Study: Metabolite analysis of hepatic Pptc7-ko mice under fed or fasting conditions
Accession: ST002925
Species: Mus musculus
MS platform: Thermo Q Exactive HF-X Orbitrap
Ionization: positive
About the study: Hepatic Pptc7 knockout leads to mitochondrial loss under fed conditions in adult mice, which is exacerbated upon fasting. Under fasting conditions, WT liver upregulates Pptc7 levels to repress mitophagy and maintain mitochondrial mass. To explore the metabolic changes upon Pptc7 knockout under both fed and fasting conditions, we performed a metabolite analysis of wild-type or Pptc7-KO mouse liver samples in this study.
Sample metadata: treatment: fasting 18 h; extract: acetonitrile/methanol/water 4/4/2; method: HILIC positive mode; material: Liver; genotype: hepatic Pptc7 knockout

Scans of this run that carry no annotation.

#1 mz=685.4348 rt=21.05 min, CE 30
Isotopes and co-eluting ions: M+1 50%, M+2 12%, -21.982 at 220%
685.435	999
670.414	7

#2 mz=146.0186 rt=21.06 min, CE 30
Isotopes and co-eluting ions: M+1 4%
57.034	999
121.966	642
72.045	330
56.050	307
90.904	261
87.045	260
78.967	259
75.101	234

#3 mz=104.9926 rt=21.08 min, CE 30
84.891	999
85.881	954
78.085	881

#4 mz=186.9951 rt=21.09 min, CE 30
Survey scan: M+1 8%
104.993	999

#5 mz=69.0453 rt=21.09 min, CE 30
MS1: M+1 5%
69.045	999

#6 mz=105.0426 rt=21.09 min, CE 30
103.054	999
105.045	925
52.022	767

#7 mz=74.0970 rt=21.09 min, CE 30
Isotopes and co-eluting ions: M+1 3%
74.097	999
56.050	63
57.034	32
57.045	15

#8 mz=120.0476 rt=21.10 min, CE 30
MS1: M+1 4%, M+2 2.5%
120.048	999
96.012	266
96.995	58
102.037	30
78.001	15
78.985	13
100.022	11
92.050	8

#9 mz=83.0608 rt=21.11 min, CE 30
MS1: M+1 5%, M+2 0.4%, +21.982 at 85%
83.061	999
56.050	44

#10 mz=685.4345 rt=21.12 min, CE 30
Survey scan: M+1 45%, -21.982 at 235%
685.435	999
670.411	5

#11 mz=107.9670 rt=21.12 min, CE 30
81.045	999
80.050	441
93.058	285
104.968	220

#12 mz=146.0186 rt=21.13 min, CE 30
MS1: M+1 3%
57.034	999
128.070	337
121.966	302
142.917	254

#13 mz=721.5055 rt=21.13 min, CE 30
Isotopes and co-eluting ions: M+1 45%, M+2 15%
59.061	999
564.332	37
508.268	35

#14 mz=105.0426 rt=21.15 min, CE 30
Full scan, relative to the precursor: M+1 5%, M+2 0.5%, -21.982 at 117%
57.021	999
72.927	915

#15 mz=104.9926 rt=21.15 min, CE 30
64.127	999
59.367	988
62.159	946
98.015	880
50.415	853

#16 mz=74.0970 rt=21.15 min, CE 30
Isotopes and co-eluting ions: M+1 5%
74.097	999
56.050	65
57.034	31
57.045	20

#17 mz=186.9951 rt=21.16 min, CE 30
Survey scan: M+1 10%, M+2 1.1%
104.993	999

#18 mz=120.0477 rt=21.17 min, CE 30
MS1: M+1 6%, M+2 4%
120.048	999
96.012	241
96.996	52
102.037	41
78.985	14
78.001	12
110.060	12
100.022	12
92.050	9
102.092	5

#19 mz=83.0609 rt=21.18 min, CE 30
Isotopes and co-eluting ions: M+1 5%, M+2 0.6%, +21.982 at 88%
83.061	999
56.050	45
55.055	6

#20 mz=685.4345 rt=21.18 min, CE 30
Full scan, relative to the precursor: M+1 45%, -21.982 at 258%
685.435	999
670.414	5

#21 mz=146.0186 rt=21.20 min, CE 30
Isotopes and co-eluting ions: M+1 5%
57.034	999
56.050	361
80.051	309
77.883	307
66.984	266

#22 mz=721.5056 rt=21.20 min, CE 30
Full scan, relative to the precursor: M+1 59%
59.061	999
508.269	40
564.332	30

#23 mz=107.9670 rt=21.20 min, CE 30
80.050	999
81.045	899
93.058	560
66.091	441
66.093	435
77.904	398

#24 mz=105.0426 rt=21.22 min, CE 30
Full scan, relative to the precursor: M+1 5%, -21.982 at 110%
77.508	999
59.464	921
82.791	879
87.217	854
55.521	840

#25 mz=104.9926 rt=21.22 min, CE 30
79.055	999
59.069	598
86.993	578
103.055	538
85.880	514

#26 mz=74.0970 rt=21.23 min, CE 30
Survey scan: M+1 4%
74.097	999
56.050	76
57.034	31
57.045	22

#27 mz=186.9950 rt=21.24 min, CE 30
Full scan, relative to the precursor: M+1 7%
104.993	999

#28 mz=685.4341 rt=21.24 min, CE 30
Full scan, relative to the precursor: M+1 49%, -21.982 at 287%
685.435	999
670.411	6

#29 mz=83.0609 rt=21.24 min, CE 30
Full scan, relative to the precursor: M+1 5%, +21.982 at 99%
83.061	999
56.050	35
55.055	5

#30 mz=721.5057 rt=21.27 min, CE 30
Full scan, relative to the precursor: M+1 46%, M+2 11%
59.061	999
508.269	35
564.330	28

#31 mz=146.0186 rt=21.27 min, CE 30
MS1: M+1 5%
57.034	999
122.970	436
52.021	393
88.069	361

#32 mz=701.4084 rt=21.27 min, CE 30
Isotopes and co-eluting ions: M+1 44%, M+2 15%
701.416	999
300.092	314
442.090	208
51.959	177
381.373	176
676.720	172
526.121	167
560.928	166
438.767	158
158.184	147

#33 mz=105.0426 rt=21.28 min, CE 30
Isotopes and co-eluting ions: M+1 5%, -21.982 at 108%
93.032	999
98.950	949

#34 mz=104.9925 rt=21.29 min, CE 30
91.476	999
71.589	924
68.326	836
95.692	835
78.528	825
57.126	816
51.549	799
64.394	735

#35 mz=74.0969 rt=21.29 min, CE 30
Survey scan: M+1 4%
74.097	999
56.050	76
57.034	35
57.045	27

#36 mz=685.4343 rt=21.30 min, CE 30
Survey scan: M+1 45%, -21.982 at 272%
685.435	999
670.412	7

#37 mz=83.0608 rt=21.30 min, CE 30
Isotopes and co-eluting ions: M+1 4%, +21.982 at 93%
83.061	999
56.050	38

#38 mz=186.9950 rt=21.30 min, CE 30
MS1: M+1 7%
104.993	999

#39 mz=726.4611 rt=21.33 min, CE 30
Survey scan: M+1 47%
685.435	999
726.461	65

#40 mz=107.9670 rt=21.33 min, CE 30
81.045	999
80.050	877
107.967	702
83.005	552

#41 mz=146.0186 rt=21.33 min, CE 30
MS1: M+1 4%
57.034	999
112.869	385
83.927	316

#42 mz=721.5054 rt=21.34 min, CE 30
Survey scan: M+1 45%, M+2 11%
59.061	999
564.331	27
508.268	26

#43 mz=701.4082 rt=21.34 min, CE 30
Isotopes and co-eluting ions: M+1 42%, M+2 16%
701.415	999
570.008	352
399.042	310
170.152	292
651.442	291
140.939	287
418.713	273
230.915	267
169.131	261
396.310	248

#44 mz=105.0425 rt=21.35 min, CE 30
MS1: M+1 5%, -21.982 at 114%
58.747	999
50.544	920

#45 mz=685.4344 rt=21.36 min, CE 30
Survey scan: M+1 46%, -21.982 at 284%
685.435	999
670.409	5

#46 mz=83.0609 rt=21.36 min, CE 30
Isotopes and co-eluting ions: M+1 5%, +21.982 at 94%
83.061	999
56.050	38

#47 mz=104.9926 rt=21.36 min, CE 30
71.935	999
104.992	971
63.028	929

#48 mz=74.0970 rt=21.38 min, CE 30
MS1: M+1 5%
74.097	999
56.050	68
57.034	33
57.045	30

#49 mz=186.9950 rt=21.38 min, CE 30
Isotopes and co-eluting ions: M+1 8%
104.993	999

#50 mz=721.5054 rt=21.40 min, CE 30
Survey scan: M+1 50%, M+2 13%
59.061	999
508.270	26
564.331	23

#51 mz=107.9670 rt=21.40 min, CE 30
81.045	999
80.050	575
86.063	301

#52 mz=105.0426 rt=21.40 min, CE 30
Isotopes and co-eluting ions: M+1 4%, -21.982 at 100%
95.689	999
96.643	935
60.536	933
56.796	855
59.611	835
65.099	813
92.351	805
105.045	782

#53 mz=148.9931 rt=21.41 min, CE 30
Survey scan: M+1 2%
121.028	999
108.044	456
107.967	287
65.039	261
106.891	219
89.893	186
121.112	180
67.023	178

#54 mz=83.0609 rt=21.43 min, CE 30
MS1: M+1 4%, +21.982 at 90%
83.061	999
56.050	39

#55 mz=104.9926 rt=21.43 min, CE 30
79.942	999
59.060	971

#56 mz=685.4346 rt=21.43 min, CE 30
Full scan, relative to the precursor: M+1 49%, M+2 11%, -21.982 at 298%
685.434	999
670.411	7

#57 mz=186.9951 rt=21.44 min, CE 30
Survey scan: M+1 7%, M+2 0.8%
104.993	999

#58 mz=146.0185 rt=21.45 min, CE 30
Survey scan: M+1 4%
121.966	999
122.969	985
57.034	940
64.990	632

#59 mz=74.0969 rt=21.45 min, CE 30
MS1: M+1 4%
74.097	999
56.050	91
57.034	48
57.045	47
70.066	6

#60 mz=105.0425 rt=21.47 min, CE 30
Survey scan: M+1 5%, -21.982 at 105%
71.327	999
69.245	996
73.257	961
101.660	938
